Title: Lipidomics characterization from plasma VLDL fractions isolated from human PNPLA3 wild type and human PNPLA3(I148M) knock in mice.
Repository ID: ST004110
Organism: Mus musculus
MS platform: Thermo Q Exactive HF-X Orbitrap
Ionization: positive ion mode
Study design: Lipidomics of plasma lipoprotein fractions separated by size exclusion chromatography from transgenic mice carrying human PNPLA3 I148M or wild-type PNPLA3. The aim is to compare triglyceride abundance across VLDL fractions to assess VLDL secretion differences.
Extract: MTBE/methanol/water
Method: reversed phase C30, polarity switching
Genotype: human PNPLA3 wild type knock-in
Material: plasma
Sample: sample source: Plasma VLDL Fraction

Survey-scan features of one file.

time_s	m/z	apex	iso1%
417	644.4949	5.0e5	-
417	672.5260	4.9e5	-
422	452.3948	6.4e5	29
425	571.4616	4.8e5	-
437	699.6043	1.0e6	53
437	790.6867	6.2e5	-
440	723.6017	7.1e6	49
440	718.6469	8.2e5	60
440	745.6574	7.2e5	-
440	721.5858	6.8e5	54
441	701.6198	1.7e7	48
441	681.6511	6.7e6	48
441	789.6836	1.2e6	-
441	746.6767	5.2e5	-
442	702.2142	7.9e5	62
455	436.3578	5.3e5	-
459	312.3259	1.1e6	21
481	338.3416	1.6e6	-
494	312.3260	5.2e5	21
498	360.3236	4.8e5	-
501	729.6511	5.4e5	51
503	443.3346	6.5e5	-
503	487.3610	6.0e5	-
503	415.3032	5.0e5	-
514	776.2334	5.2e5	-
578	466.5350	5.8e5	39
598	394.3519	1.2e6	-
604	393.3390	1.5e6	-
612	679.5756	1.4e6	52
613	657.5936	2.5e6	-
613	261.0659	5.9e5	-
615	255.1063	4.9e5	-
616	658.5968	1.3e6	44
620	637.6249	6.5e5	44
628	801.5988	5.3e5	44
646	683.6093	6.6e5	-
656	801.5989	5.4e5	50
673	494.5662	2.5e6	34
673	493.4732	6.7e5	-
718	730.6834	8.1e5	58
